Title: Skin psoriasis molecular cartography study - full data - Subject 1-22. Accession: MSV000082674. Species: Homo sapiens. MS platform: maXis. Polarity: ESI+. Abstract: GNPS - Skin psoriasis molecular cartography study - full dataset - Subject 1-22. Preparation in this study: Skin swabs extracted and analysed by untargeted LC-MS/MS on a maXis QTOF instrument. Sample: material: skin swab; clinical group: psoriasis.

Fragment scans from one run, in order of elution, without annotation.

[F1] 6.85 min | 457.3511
95.0860 (139), 123.0832 (67), 132.0987 (60), 157.1212 (51), 183.0377 (48), 183.1125 (62), 191.1047 (51), 202.1552 (36), 203.1406 (72), 205.1934 (54), 231.9469 (62), 242.1465 (34), 253.2130 (48), 257.1427 (56), 263.2374 (68), 264.2796 (51), 267.1027 (62), 293.2037 (44), 302.1786 (44), 314.2437 (50), 379.2417 (38), 415.2844 (48), 438.3582 (45), 439.3509 (51), 455.2302 (47), 455.2749 (50), 455.3636 (120), 457.3500 (999)

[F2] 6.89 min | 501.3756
99.0432 (92), 133.0836 (125), 137.1070 (154), 167.1157 (120), 175.0927 (140), 189.1200 (78), 202.9134 (92), 206.1667 (72), 215.1576 (121), 221.1389 (103), 223.0992 (83), 233.1736 (102), 239.1534 (62), 239.2386 (100), 271.1700 (87), 283.1813 (60), 283.2628 (665), 284.2684 (80), 285.2720 (120), 313.2277 (72), 368.2445 (78), 429.2552 (56), 441.2302 (161), 454.1922 (83), 462.2366 (89), 486.3041 (65), 498.3506 (60), 501.3742 (999)

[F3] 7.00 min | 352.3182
99.0644 (449), 113.0770 (418), 226.1817 (275), 227.2321 (248), 264.0772 (169), 287.2431 (264), 312.2938 (190), 313.2896 (444), 331.2981 (999), 335.2950 (491), 349.2482 (227), 350.1757 (196), 352.3156 (919)

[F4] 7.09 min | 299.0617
191.1070 (100), 205.0573 (35), 210.9947 (80), 211.0158 (89), 223.1442 (91), 238.2253 (78), 250.9824 (100), 256.2585 (230), 257.2673 (110), 265.0220 (115), 266.0145 (89), 266.9978 (429), 267.9816 (102), 281.0522 (212), 282.2817 (95), 283.0240 (93), 283.0556 (132), 284.0202 (91), 299.0608 (999)

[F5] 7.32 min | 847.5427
117.0903 (21), 133.0890 (42), 161.1129 (24), 177.1158 (40), 193.1131 (19), 209.0730 (18), 225.9320 (24), 227.1241 (34), 283.2629 (25), 284.2648 (25), 300.9342 (20), 310.2766 (22), 311.2953 (154), 312.3006 (31), 321.2100 (23), 368.9786 (21), 373.3301 (20), 456.2668 (18), 561.4696 (24), 591.3096 (37), 655.3683 (22), 675.9722 (45), 729.4444 (20), 808.0129 (147), 809.0079 (52), 817.4865 (24), 844.5833 (25), 847.5428 (999)

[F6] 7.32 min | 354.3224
103.0562 (104), 115.0627 (77), 131.0922 (104), 139.1486 (65), 141.1133 (124), 156.0402 (51), 165.1569 (68), 175.1107 (72), 177.1270 (128), 190.0950 (80), 207.1395 (86), 213.2036 (105), 221.2204 (51), 242.1942 (57), 245.2291 (105), 285.2575 (95), 297.3118 (54), 311.1921 (51), 313.2919 (130), 329.8665 (36), 331.3058 (866), 332.3040 (173), 335.3121 (53), 339.2860 (63), 349.3146 (149), 350.3132 (63), 350.3398 (77), 354.3180 (999)

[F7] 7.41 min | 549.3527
87.0417 (43), 107.0907 (40), 118.0960 (57), 149.0236 (51), 157.0813 (45), 168.1041 (70), 191.1804 (49), 245.1361 (40), 247.0660 (43), 252.0635 (49), 263.0657 (42), 265.0785 (109), 283.2602 (47), 291.2322 (69), 299.9358 (70), 311.2868 (62), 321.1519 (39), 354.7446 (66), 359.2579 (56), 404.2132 (42), 409.1933 (277), 410.3418 (48), 411.2035 (72), 468.2010 (50), 469.3574 (40), 531.3680 (71), 547.4211 (50), 549.3527 (999)

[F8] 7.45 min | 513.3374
96.0883 (42), 107.0726 (33), 121.1035 (66), 133.0801 (39), 135.0850 (37), 173.0937 (41), 210.1110 (68), 221.2218 (43), 246.1519 (41), 259.2022 (32), 267.1647 (43), 275.1157 (41), 276.1133 (44), 311.2961 (90), 337.2788 (33), 349.2895 (51), 354.2587 (33), 398.2813 (69), 415.2948 (42), 419.3449 (32), 454.3323 (35), 495.3709 (46), 495.4097 (35), 496.1996 (37), 507.8672 (36), 510.4407 (33), 511.3607 (72), 513.3447 (999)

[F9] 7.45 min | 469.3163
114.8780 (224), 131.1038 (439), 157.0842 (293), 189.1285 (491), 195.0919 (525), 209.0810 (379), 217.1588 (396), 221.1381 (319), 237.2130 (319), 257.2274 (293), 281.1119 (448), 283.2474 (482), 295.2148 (465), 313.1829 (258), 338.3124 (560), 360.1257 (250), 377.2041 (215), 409.3633 (482), 410.3282 (258), 427.1185 (164), 449.3809 (646), 453.2704 (379), 453.3133 (370), 455.3308 (336), 464.0389 (362), 466.3471 (284), 467.3392 (999), 467.4185 (310)

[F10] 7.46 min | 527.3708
89.0578 (235), 110.1043 (130), 123.0407 (103), 145.1208 (249), 158.1597 (145), 176.1045 (149), 177.1131 (253), 203.1778 (103), 211.1292 (105), 221.0424 (98), 233.1622 (109), 239.1528 (96), 243.1008 (126), 244.1013 (132), 259.1087 (153), 267.2727 (145), 297.2754 (191), 311.2958 (544), 313.2900 (119), 318.1895 (145), 319.2227 (111), 337.1005 (94), 337.2656 (105), 387.2159 (193), 439.3204 (128), 512.3445 (140), 525.1832 (117), 527.3708 (999)

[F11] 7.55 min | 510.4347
81.0298 (80), 109.0962 (94), 111.1216 (91), 133.0872 (222), 140.0421 (107), 151.1160 (102), 158.1260 (99), 177.1133 (383), 179.1076 (110), 180.0805 (89), 189.1602 (85), 215.1271 (112), 239.2377 (291), 251.1933 (80), 257.2476 (241), 283.1891 (83), 285.1279 (80), 299.2969 (123), 423.2898 (83), 451.3565 (91), 489.3518 (83), 491.3972 (101), 493.4115 (999), 494.4135 (327), 495.3519 (88), 495.4095 (136), 507.3332 (96), 510.4414 (942)

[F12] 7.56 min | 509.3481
90.0643 (72), 99.0517 (69), 108.0799 (61), 113.0647 (66), 133.0858 (104), 168.0352 (59), 169.1973 (61), 211.1381 (54), 223.1553 (64), 227.0852 (91), 233.1857 (103), 239.2360 (69), 242.1654 (55), 251.1247 (58), 283.1769 (65), 298.1651 (53), 299.2548 (73), 311.2948 (63), 327.2544 (57), 331.2181 (54), 449.3828 (60), 453.3650 (55), 471.3645 (60), 493.4048 (235), 494.4058 (223), 497.1720 (66), 507.3336 (90), 509.3444 (999)
